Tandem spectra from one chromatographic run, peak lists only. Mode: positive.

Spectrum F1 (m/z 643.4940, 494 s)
data = [(353.270, 100), (249.135, 95), (262.254, 94), (157.103, 76), (613.508, 69), (310.190, 66), (605.432, 61), (239.126, 57), (561.434, 56), (309.188, 55), (611.460, 52), (239.188, 49), (626.495, 49), (603.472, 47), (613.471, 45), (519.380, 45), (323.189, 44), (139.030, 42), (612.486, 37), (616.160, 37), (145.073, 36), (279.176, 36)]

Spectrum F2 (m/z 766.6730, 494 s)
data = [(502.408, 100), (599.503, 84), (503.411, 55), (482.377, 54), (600.512, 40), (455.230, 32), (500.407, 30), (500.385, 27), (735.566, 23), (596.116, 18), (752.662, 16), (531.437, 16), (207.095, 15), (268.175, 15), (492.358, 15), (483.405, 15), (717.584, 14), (751.602, 14), (503.436, 14), (504.405, 13), (734.576, 13), (693.529, 13)]

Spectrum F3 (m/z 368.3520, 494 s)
data = [(266.997, 100), (328.946, 81), (327.085, 63), (355.071, 28), (350.099, 25), (225.111, 24), (327.143, 23), (268.002, 21), (227.105, 20), (328.971, 20), (107.087, 19), (266.000, 18), (189.119, 17), (238.123, 17), (178.088, 16), (147.064, 15), (285.110, 14), (326.959, 14), (368.352, 14), (308.171, 13), (326.977, 13), (268.988, 10)]

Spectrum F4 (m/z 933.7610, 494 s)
data = [(653.471, 100), (311.293, 52), (283.265, 52), (581.454, 46), (581.474, 39), (599.497, 38), (654.493, 29), (255.176, 22), (651.461, 22), (635.488, 19), (125.097, 17), (261.227, 14), (655.484, 14), (479.396, 14), (875.645, 14), (369.164, 13), (283.288, 13), (507.305, 13), (339.140, 13), (611.464, 13), (131.080, 12), (887.526, 12)]

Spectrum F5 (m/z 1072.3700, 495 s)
data = [(355.070, 100), (341.017, 50), (281.051, 34), (356.072, 30), (429.089, 29), (266.999, 22), (357.068, 13), (371.103, 11), (342.014, 11), (282.051, 10), (343.016, 8), (430.089, 8), (221.089, 6), (73.047, 6), (207.033, 6), (267.997, 5), (415.036, 5), (445.115, 4), (221.080, 4), (431.087, 4), (223.066, 4), (283.044, 3)]

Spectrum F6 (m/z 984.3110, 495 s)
data = [(355.071, 100), (356.071, 57), (341.019, 50), (357.068, 47), (281.051, 40), (266.999, 34), (429.089, 24), (342.012, 24), (431.087, 17), (430.088, 16), (343.015, 14), (283.049, 12), (282.045, 12), (358.068, 11), (207.032, 10), (268.000, 9), (415.039, 8), (372.100, 7), (223.069, 7), (371.100, 6), (73.044, 6), (268.992, 4)]

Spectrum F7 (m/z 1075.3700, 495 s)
data = [(355.072, 100), (356.070, 73), (357.068, 62), (341.019, 43), (281.051, 41), (429.085, 34), (267.000, 31), (342.023, 29), (430.087, 23), (283.051, 18), (282.051, 18), (431.084, 17), (268.999, 16), (358.066, 14), (268.001, 14), (73.046, 12), (343.007, 10), (372.097, 10), (343.029, 7), (223.067, 7), (415.030, 6), (432.086, 6)]

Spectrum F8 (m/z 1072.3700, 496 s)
data = [(355.070, 100), (341.018, 47), (356.072, 35), (281.051, 33), (266.999, 24), (429.088, 24), (357.069, 13), (342.018, 11), (282.052, 10), (430.085, 9), (207.033, 8), (371.098, 7), (343.016, 7), (223.065, 6), (221.085, 6), (73.047, 6), (415.038, 5), (267.998, 4), (431.079, 4), (445.119, 4), (149.047, 3), (268.992, 3)]

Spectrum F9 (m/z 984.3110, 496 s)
data = [(355.070, 100), (356.070, 58), (281.050, 43), (341.019, 39), (357.067, 31), (342.019, 27), (267.000, 24), (282.052, 18), (343.017, 16), (429.088, 15), (283.048, 11), (207.032, 11), (430.089, 11), (223.064, 8), (358.068, 8), (431.080, 7), (371.096, 7), (372.110, 6), (373.103, 6), (269.001, 6), (344.018, 6), (73.046, 5)]

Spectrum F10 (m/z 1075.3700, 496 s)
data = [(355.070, 100), (356.072, 52), (357.069, 50), (341.019, 48), (281.051, 36), (342.018, 28), (429.087, 23), (343.019, 22), (431.087, 20), (267.000, 19), (430.090, 16), (268.000, 14), (283.051, 14), (282.047, 14), (358.075, 12), (268.995, 11), (344.016, 10), (73.046, 9), (223.061, 8), (207.033, 7), (371.094, 6), (432.082, 5)]

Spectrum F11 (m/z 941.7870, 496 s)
data = [(877.505, 100), (645.500, 96), (351.253, 95), (685.518, 86), (377.333, 52), (290.211, 50), (79.058, 49), (135.127, 48), (938.831, 48), (315.277, 45), (593.517, 44), (261.226, 42), (609.462, 41), (602.209, 39), (742.518, 39), (860.541, 38), (93.072, 37), (491.391, 36), (599.504, 35), (796.660, 35), (547.346, 35), (616.510, 34)]

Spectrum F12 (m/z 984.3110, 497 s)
data = [(355.069, 100), (356.070, 58), (357.067, 42), (341.016, 40), (281.049, 34), (266.997, 30), (429.089, 20), (430.091, 20), (343.014, 19), (342.018, 19), (283.047, 14), (267.999, 11), (431.085, 10), (282.049, 10), (223.069, 8), (268.996, 7), (371.098, 6), (207.029, 5), (73.045, 5), (208.031, 5), (224.067, 5), (372.105, 5)]

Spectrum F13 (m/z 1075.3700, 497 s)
data = [(355.070, 100), (356.072, 59), (357.068, 54), (341.017, 52), (281.053, 40), (342.016, 38), (267.001, 33), (283.046, 28), (429.089, 25), (282.053, 23), (343.018, 22), (430.090, 17), (371.105, 16), (358.067, 14), (431.079, 12), (267.998, 10), (73.048, 9), (431.100, 9), (417.032, 8), (268.998, 8), (373.115, 8), (432.082, 7)]

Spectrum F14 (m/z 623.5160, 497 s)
data = [(313.274, 100), (591.500, 99), (277.159, 24), (309.181, 19), (295.167, 18), (314.274, 18), (335.256, 18), (279.172, 17), (261.223, 17), (327.287, 17), (559.412, 15), (243.213, 15), (592.494, 13), (593.510, 13), (95.090, 13), (593.467, 10), (279.235, 10), (328.292, 10), (311.201, 10), (367.279, 10), (591.432, 10), (249.168, 10)]

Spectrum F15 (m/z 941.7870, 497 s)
data = [(585.443, 100), (645.493, 99), (692.521, 98), (939.603, 77), (359.255, 74), (660.489, 60), (372.110, 55), (685.501, 54), (314.263, 53), (220.197, 50), (615.493, 49), (351.247, 48), (352.256, 46), (687.467, 44), (576.520, 43), (645.513, 43), (641.465, 40), (718.253, 39), (613.491, 39), (279.104, 38), (561.337, 38), (566.379, 38)]

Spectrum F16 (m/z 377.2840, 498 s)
data = [(251.175, 100), (293.222, 87), (183.120, 81), (197.129, 61), (293.234, 61), (252.196, 59), (253.187, 55), (252.178, 53), (225.159, 43), (213.154, 41), (294.216, 38), (211.154, 34), (159.115, 33), (119.088, 32), (203.183, 31), (121.100, 29), (158.106, 28), (253.201, 28), (239.931, 26), (269.202, 26), (307.245, 26), (251.191, 25)]

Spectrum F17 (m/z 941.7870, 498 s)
data = [(351.257, 100), (615.502, 94), (686.524, 66), (499.433, 58), (620.542, 56), (167.129, 55), (613.462, 55), (685.497, 55), (686.483, 48), (903.626, 48), (83.050, 43), (491.376, 41), (858.529, 33), (527.332, 32), (631.521, 32), (271.100, 31), (593.506, 31), (770.528, 31), (596.498, 31), (923.690, 31), (149.050, 30), (902.589, 30)]

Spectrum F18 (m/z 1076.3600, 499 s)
data = [(355.070, 100), (356.071, 79), (357.066, 63), (341.019, 49), (281.052, 39), (342.019, 34), (343.019, 32), (431.086, 23), (358.069, 23), (266.997, 21), (344.015, 21), (268.995, 19), (283.048, 19), (282.045, 19), (429.086, 17), (432.094, 13), (430.088, 13), (73.047, 12), (267.993, 11), (373.094, 10), (282.064, 10), (221.088, 9)]

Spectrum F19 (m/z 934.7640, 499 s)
data = [(653.479, 100), (581.450, 48), (283.264, 43), (311.292, 38), (639.491, 34), (654.485, 28), (375.251, 23), (109.098, 21), (637.483, 15), (655.486, 14), (597.431, 14), (261.222, 11), (598.430, 11), (319.227, 10), (654.449, 10), (560.200, 10), (320.237, 9), (599.452, 9), (582.437, 8), (558.303, 8), (145.105, 8), (779.512, 8)]

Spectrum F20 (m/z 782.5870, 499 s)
data = [(184.073, 100), (185.073, 5), (86.092, 5), (86.102, 2), (766.531, 2)]

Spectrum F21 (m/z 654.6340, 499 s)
data = [(636.629, 100), (638.606, 70), (282.278, 55), (637.629, 46), (639.610, 29), (636.590, 26), (318.301, 19), (283.279, 19), (265.158, 18), (267.164, 17), (638.631, 15), (264.265, 13), (300.282, 13), (467.367, 12), (313.276, 12), (254.128, 12), (301.286, 12), (584.479, 12), (262.260, 11), (639.638, 11), (73.026, 10), (620.592, 9)]

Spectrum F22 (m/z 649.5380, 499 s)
data = [(649.544, 100), (607.387, 47), (495.274, 31), (339.292, 30), (551.349, 20), (367.294, 19), (551.322, 18), (391.303, 17), (182.100, 15), (261.224, 14), (617.524, 13), (335.278, 13), (647.541, 12), (631.504, 12), (314.273, 11), (445.804, 11), (293.210, 10), (465.242, 10), (632.554, 10), (339.275, 10), (617.496, 9), (173.143, 9)]

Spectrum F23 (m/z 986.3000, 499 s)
data = [(356.068, 100), (357.068, 88), (355.068, 78), (281.050, 58), (341.018, 39), (342.018, 26), (267.001, 26), (343.011, 26), (358.069, 22), (283.045, 21), (282.052, 20), (431.087, 19), (344.017, 19), (267.997, 17), (269.001, 16), (223.068, 14), (432.086, 13), (372.099, 12), (225.047, 12), (221.076, 10), (433.058, 10), (431.112, 9)]

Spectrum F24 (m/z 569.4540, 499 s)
data = [(202.086, 100), (160.078, 25), (203.088, 12), (219.112, 9), (527.464, 5), (552.438, 3), (132.081, 2), (528.459, 2), (553.441, 2)]

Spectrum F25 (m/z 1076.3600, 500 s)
data = [(355.070, 100), (357.068, 92), (356.071, 74), (341.017, 67), (343.014, 61), (281.054, 58), (267.002, 38), (358.064, 37), (268.998, 29), (342.019, 28), (283.047, 27), (267.999, 25), (430.087, 21), (431.085, 21), (429.097, 16), (207.031, 15), (432.089, 15), (282.052, 14), (429.083, 13), (223.069, 13), (359.062, 13), (344.015, 10)]

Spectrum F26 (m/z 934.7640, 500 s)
data = [(581.448, 100), (653.476, 94), (655.502, 77), (283.257, 73), (311.297, 62), (639.497, 54), (602.384, 38), (654.472, 38), (185.124, 35), (641.502, 34), (853.477, 34), (582.453, 28), (337.234, 27), (283.275, 26), (639.473, 26), (638.484, 24), (534.268, 22), (919.636, 22), (207.032, 21), (668.235, 21), (355.079, 20), (181.126, 19)]

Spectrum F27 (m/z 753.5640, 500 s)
data = [(703.475, 100), (736.503, 96), (399.331, 92), (712.511, 87), (184.073, 80), (296.172, 65), (734.566, 62), (276.043, 56), (480.273, 56), (384.377, 54), (323.132, 52), (743.992, 52), (365.320, 50), (375.310, 50), (576.884, 49), (745.498, 49), (381.342, 45), (751.580, 44), (176.091, 43), (475.402, 43), (393.313, 42), (451.253, 42)]

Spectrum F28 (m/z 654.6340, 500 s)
data = [(638.610, 100), (637.624, 93), (636.625, 90), (282.284, 32), (300.296, 30), (271.170, 29), (267.176, 28), (654.627, 27), (282.269, 25), (639.611, 23), (636.580, 17), (265.156, 15), (300.281, 15), (157.104, 14), (266.261, 14), (225.175, 14), (331.238, 13), (619.621, 12), (620.594, 12), (121.100, 12), (603.574, 11), (285.181, 11)]

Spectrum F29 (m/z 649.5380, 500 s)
data = [(649.541, 100), (617.513, 59), (336.278, 52), (335.278, 50), (607.388, 37), (495.263, 32), (339.295, 26), (368.294, 21), (551.325, 19), (109.103, 18), (618.518, 15), (267.191, 15), (647.530, 13), (152.069, 13), (123.083, 12), (335.255, 12), (107.084, 10), (354.282, 10), (393.296, 10), (631.458, 10), (367.292, 9), (370.198, 9)]

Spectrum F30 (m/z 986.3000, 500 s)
data = [(357.070, 100), (355.072, 98), (356.066, 94), (358.069, 58), (342.019, 40), (341.019, 37), (343.016, 36), (281.047, 32), (283.045, 27), (282.053, 25), (430.093, 23), (266.999, 22), (268.996, 20), (431.083, 19), (359.067, 18), (267.996, 16), (344.015, 14), (284.042, 14), (429.089, 13), (371.095, 12), (431.105, 12), (207.028, 12)]

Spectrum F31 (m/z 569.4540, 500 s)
data = [(202.086, 100), (160.076, 20), (203.091, 11), (527.461, 11), (219.114, 9), (161.080, 4), (554.519, 4), (552.437, 3), (528.468, 3), (550.544, 2), (282.287, 2)]

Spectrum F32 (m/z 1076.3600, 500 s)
data = [(355.070, 100), (357.068, 91), (356.071, 88), (281.052, 66), (341.023, 61), (343.021, 48), (431.090, 40), (342.019, 39), (358.067, 33), (266.998, 33), (344.017, 25), (283.049, 24), (282.048, 23), (268.995, 20), (429.088, 17), (359.065, 16), (430.090, 15), (343.006, 13), (267.993, 13), (373.103, 12), (371.100, 12), (326.977, 11)]

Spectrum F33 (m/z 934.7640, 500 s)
data = [(653.473, 100), (581.443, 46), (311.294, 31), (581.469, 26), (639.503, 22), (582.467, 18), (283.269, 16), (655.501, 12), (325.187, 12), (654.495, 11), (495.323, 10), (554.255, 10), (638.499, 9), (591.498, 9), (654.472, 9), (637.487, 9), (905.510, 9), (640.511, 9), (533.355, 8), (61.995, 8), (778.897, 8), (286.147, 8)]

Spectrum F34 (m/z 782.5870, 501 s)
data = [(184.073, 100), (185.082, 6), (124.998, 5), (185.069, 3)]

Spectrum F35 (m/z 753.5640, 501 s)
data = [(184.083, 100), (706.556, 67), (488.391, 60), (642.494, 58), (527.499, 57), (713.526, 56), (751.532, 48), (143.080, 46), (320.299, 46), (399.348, 46), (549.331, 46), (251.180, 45), (149.093, 44), (267.182, 44), (443.345, 42), (482.251, 42), (712.512, 42), (262.225, 41), (415.291, 41), (595.341, 41), (627.396, 40), (393.309, 39)]

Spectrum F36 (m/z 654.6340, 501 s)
data = [(636.603, 100), (637.632, 78), (636.636, 74), (638.622, 68), (282.281, 58), (638.595, 51), (300.295, 50), (283.279, 43), (265.265, 42), (639.604, 41), (271.171, 40), (225.167, 38), (265.161, 36), (317.209, 33), (314.179, 29), (638.643, 27), (225.130, 26), (567.453, 22), (185.137, 21), (387.205, 21), (565.457, 20), (618.626, 19)]

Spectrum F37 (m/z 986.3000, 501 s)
data = [(357.065, 100), (356.069, 98), (355.073, 91), (343.014, 73), (358.069, 60), (267.002, 44), (283.053, 39), (341.016, 37), (207.031, 35), (282.053, 30), (431.091, 27), (430.089, 27), (281.058, 26), (356.085, 25), (341.033, 24), (359.061, 22), (429.092, 22), (371.091, 21), (432.082, 19), (372.108, 15), (342.017, 14), (342.037, 13)]

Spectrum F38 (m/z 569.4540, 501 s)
data = [(202.087, 100), (203.089, 21), (160.077, 20), (219.114, 10), (371.227, 5), (527.461, 4), (550.558, 4), (368.385, 4), (161.073, 3), (228.145, 3), (553.466, 3), (514.353, 3), (554.505, 3), (315.179, 3), (457.281, 2), (328.206, 2)]

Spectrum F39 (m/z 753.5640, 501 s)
data = [(715.455, 100), (547.328, 68), (721.504, 33), (195.120, 32), (696.552, 31), (473.354, 31), (451.277, 31), (720.476, 28), (265.079, 26), (577.345, 23), (455.303, 22), (184.074, 22), (714.512, 22), (557.487, 21), (471.353, 21), (337.235, 20), (736.526, 19), (598.487, 18), (69.069, 18), (697.585, 18), (315.251, 18), (671.473, 18)]

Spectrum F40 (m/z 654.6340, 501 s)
data = [(636.638, 100), (637.624, 62), (636.607, 56), (282.276, 39), (638.607, 36), (300.295, 30), (278.217, 25), (225.166, 24), (264.264, 24), (639.625, 24), (300.284, 23), (155.088, 17), (318.298, 17), (271.170, 15), (621.606, 15), (275.137, 14), (265.109, 13), (597.419, 13), (354.379, 12), (295.160, 12), (145.067, 12), (297.181, 12)]

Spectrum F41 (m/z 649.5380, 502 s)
data = [(335.276, 100), (649.542, 70), (353.302, 54), (395.281, 53), (339.290, 33), (336.269, 33), (607.399, 29), (311.208, 26), (135.117, 22), (617.769, 20), (647.550, 19), (160.069, 18), (617.534, 18), (601.505, 17), (599.502, 17), (392.206, 16), (163.111, 16), (278.158, 16), (589.500, 15), (313.253, 14), (630.471, 14), (83.087, 14)]

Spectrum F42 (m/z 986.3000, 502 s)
data = [(355.068, 100), (357.069, 99), (266.997, 84), (358.071, 55), (356.065, 50), (283.047, 42), (341.018, 36), (281.051, 30), (431.079, 29), (342.019, 27), (356.078, 25), (282.049, 23), (343.015, 22), (429.088, 21), (268.995, 21), (373.096, 19), (281.038, 17), (268.005, 16), (432.085, 16), (344.018, 15), (430.077, 13), (418.045, 12)]

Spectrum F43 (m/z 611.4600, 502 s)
data = [(611.467, 100), (277.158, 23), (309.183, 16), (295.170, 16), (594.588, 13), (561.427, 11), (595.575, 9), (145.064, 9), (594.452, 7), (593.442, 7), (241.158, 6), (133.062, 6), (249.165, 6), (267.175, 6), (593.467, 6), (177.089, 5), (193.097, 5), (249.125, 4), (221.082, 4), (166.096, 4), (310.183, 4), (562.433, 4)]

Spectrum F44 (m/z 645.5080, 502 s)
data = [(594.459, 100), (612.468, 88), (310.193, 70), (309.184, 59), (613.469, 47), (335.280, 46), (313.182, 26), (595.463, 24), (311.185, 23), (327.191, 22), (225.164, 22), (611.467, 22), (221.134, 20), (207.114, 20), (281.192, 19), (260.148, 19), (249.157, 19), (309.240, 18), (278.159, 17), (562.438, 17), (230.158, 16), (391.304, 16)]

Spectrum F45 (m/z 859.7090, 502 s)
data = [(579.441, 100), (581.469, 46), (401.976, 43), (581.448, 30), (245.222, 29), (580.459, 21), (582.448, 21), (579.417, 17), (263.239, 13), (736.459, 13), (580.426, 13), (147.063, 12), (97.065, 12), (581.428, 12), (279.092, 11), (778.050, 11), (565.515, 11), (416.221, 10)]

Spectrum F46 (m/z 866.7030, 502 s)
data = [(447.284, 100), (851.695, 34), (745.451, 26), (591.492, 25), (832.451, 23), (525.103, 22), (613.483, 21), (554.435, 18), (671.581, 18), (163.150, 17), (352.208, 16), (613.458, 16), (425.366, 15), (611.471, 15), (671.464, 15), (589.480, 15), (716.507, 14), (393.322, 14), (801.545, 14), (349.244, 13), (457.269, 13), (489.124, 13)]

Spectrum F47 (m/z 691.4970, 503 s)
data = [(691.491, 100), (643.521, 45), (644.530, 30), (643.548, 19), (675.510, 14), (689.529, 8), (649.464, 7), (646.527, 6), (353.192, 5), (676.509, 5), (650.498, 5), (676.478, 5), (356.185, 5), (674.505, 5), (409.240, 5), (141.168, 5), (105.069, 5), (264.009, 5), (657.495, 4), (689.562, 4), (689.491, 4), (649.495, 4)]

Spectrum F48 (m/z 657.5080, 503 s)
data = [(657.507, 100), (638.618, 23), (89.062, 14), (313.271, 12), (639.619, 9), (265.160, 7), (295.172, 7), (655.500, 7), (293.161, 7), (618.591, 7), (177.119, 7), (264.262, 7), (300.293, 7), (301.289, 6), (346.203, 6), (145.065, 6), (640.603, 6), (584.325, 6), (569.393, 5), (87.039, 5), (264.284, 5), (309.203, 5)]

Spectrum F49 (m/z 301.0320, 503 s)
data = [(255.084, 100), (283.053, 37), (225.160, 22), (260.163, 22), (165.091, 20), (151.117, 19), (159.118, 19), (222.015, 19), (283.038, 19), (105.072, 17), (263.957, 17), (285.121, 16), (217.877, 16), (275.203, 15), (282.044, 13), (221.061, 13), (248.143, 13), (256.125, 12), (254.135, 11), (269.152, 11), (260.105, 9), (185.922, 9)]

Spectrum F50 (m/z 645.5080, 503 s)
data = [(645.502, 100), (612.474, 40), (310.185, 30), (594.476, 29), (277.155, 28), (594.440, 27), (613.475, 22), (278.161, 20), (309.181, 19), (280.265, 18), (605.410, 18), (335.273, 16), (262.253, 15), (584.452, 14), (267.173, 14), (223.147, 14), (606.472, 12), (411.270, 12), (251.150, 11), (299.204, 11), (328.196, 11), (309.196, 11)]

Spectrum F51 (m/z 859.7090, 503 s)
data = [(581.452, 100), (579.441, 55), (582.459, 43), (581.471, 41), (580.442, 40), (583.437, 24), (857.669, 23), (580.417, 22), (281.248, 15), (301.224, 14), (295.236, 12), (817.518, 12), (282.039, 11), (583.469, 10), (606.365, 10), (125.097, 9), (149.127, 9), (578.420, 9), (830.521, 9)]

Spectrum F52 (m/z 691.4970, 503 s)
data = [(691.506, 100), (643.523, 45), (653.442, 19), (689.535, 18), (644.542, 18), (189.162, 17), (644.515, 15), (643.552, 12), (646.406, 12), (649.483, 12), (471.128, 9), (626.467, 9), (653.493, 8), (676.490, 8), (353.214, 8), (463.380, 7), (131.084, 7), (452.143, 6), (454.440, 6), (673.503, 6), (329.106, 6), (165.050, 6)]

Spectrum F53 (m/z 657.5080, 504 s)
data = [(657.512, 100), (638.624, 14), (639.612, 14), (236.119, 10), (618.605, 7), (640.508, 7), (355.373, 6), (215.112, 6), (625.477, 5), (301.304, 5), (285.141, 4), (145.090, 4), (294.155, 4), (375.247, 4), (640.630, 4), (133.066, 4), (625.495, 4), (638.588, 4), (172.123, 4), (318.168, 4), (597.484, 4), (655.970, 4)]

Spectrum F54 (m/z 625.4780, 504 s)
data = [(625.479, 100), (349.163, 36), (249.160, 32), (257.190, 31), (133.086, 24), (258.196, 22), (279.175, 21), (289.176, 19), (592.486, 18), (314.176, 17), (197.083, 17), (313.179, 17), (187.112, 16), (239.175, 16), (255.245, 15), (235.151, 15), (285.191, 15), (560.190, 14), (172.116, 14), (325.182, 13), (197.128, 13), (267.172, 13)]

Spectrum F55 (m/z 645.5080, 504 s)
data = [(645.513, 100), (594.463, 51), (612.473, 32), (626.483, 23), (109.101, 21), (255.173, 20), (278.152, 16), (310.196, 15), (515.443, 14), (501.402, 13), (614.484, 12), (136.120, 12), (605.435, 12), (278.167, 11), (613.471, 11), (342.205, 11), (239.114, 10), (146.109, 9), (194.108, 8), (286.183, 8), (606.426, 8), (256.169, 8)]

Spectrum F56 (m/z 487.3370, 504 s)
data = [(448.376, 100), (212.001, 96), (180.101, 82), (160.120, 81), (401.989, 56), (305.127, 47), (366.197, 36), (404.100, 34), (307.236, 32), (325.197, 31), (450.334, 31), (282.965, 29), (232.129, 28), (299.163, 28), (453.342, 26), (475.003, 26), (402.986, 24)]

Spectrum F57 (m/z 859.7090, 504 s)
data = [(579.432, 100), (581.447, 79), (580.447, 40), (583.469, 25), (818.484, 24), (579.461, 18), (149.134, 17), (582.445, 16), (564.065, 15), (678.636, 15), (844.619, 13), (282.258, 13), (307.141, 12), (843.415, 12), (262.098, 12), (503.256, 11), (563.511, 11), (189.130, 11), (314.173, 10), (638.516, 10), (814.606, 10)]

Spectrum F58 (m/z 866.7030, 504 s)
data = [(409.339, 100), (609.423, 77), (849.584, 74), (613.492, 62), (288.111, 55), (441.362, 55), (429.328, 54), (589.491, 54), (460.246, 51), (157.109, 49), (611.466, 47), (447.290, 47), (611.490, 46), (286.090, 41), (826.600, 41), (820.622, 40), (277.201, 38), (249.129, 34), (429.350, 33), (864.721, 32), (175.106, 31), (517.385, 31)]

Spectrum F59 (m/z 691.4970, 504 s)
data = [(691.500, 100), (643.522, 21), (675.502, 15), (498.319, 11), (409.242, 9), (649.494, 8), (409.268, 8), (313.286, 8), (674.510, 6), (313.161, 6), (650.521, 5), (353.210, 4), (535.301, 4), (354.210, 4), (237.931, 4), (383.214, 4), (584.448, 4), (353.175, 4), (295.213, 3), (280.230, 3), (451.177, 3), (631.433, 3)]

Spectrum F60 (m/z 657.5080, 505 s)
data = [(657.504, 100), (592.470, 17), (638.619, 14), (314.386, 13), (345.189, 13), (89.058, 12), (117.093, 9), (295.263, 8), (505.342, 8), (282.273, 7), (239.180, 7), (467.379, 7), (618.379, 7), (372.282, 6), (638.600, 6), (300.288, 6), (266.993, 6), (267.187, 6), (630.394, 6), (113.093, 6), (641.532, 6), (220.121, 6)]

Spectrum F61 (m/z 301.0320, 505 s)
data = [(165.090, 100), (177.132, 32), (164.119, 31), (283.050, 31), (149.094, 30), (282.061, 28), (218.873, 28), (233.088, 27), (196.071, 26), (237.975, 23), (264.113, 22), (84.083, 21), (266.982, 21), (187.158, 21), (178.861, 17), (188.109, 15), (165.102, 14), (169.083, 14), (262.207, 13), (242.119, 13), (218.082, 13), (285.179, 12)]

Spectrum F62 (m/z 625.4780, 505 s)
data = [(313.175, 100), (267.175, 76), (225.128, 58), (237.164, 51), (442.348, 50), (358.354, 50), (250.153, 49), (350.273, 45), (270.195, 44), (257.195, 42), (297.035, 38), (297.188, 38), (197.132, 38), (189.089, 37), (145.104, 35), (349.159, 34), (133.084, 32), (351.248, 32), (606.458, 31), (129.064, 28), (362.167, 27), (177.112, 27)]

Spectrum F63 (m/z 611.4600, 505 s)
data = [(611.467, 100), (335.182, 30), (594.583, 29), (165.091, 28), (277.161, 23), (595.588, 23), (334.057, 18), (576.574, 17), (318.303, 15), (241.164, 15), (295.174, 15), (281.185, 12), (147.081, 12), (283.282, 11), (595.606, 10), (482.412, 10), (145.073, 10), (221.085, 10), (309.184, 10), (521.426, 9), (312.325, 9), (594.473, 9)]

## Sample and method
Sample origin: Lecanicillium psalliotae
Instrument: Xevo TQ MS
Study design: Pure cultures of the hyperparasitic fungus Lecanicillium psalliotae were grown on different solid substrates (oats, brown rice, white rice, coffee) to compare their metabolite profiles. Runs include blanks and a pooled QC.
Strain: H35
Medium: coffee
Data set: L psaliote H35 pure compared on three substrates
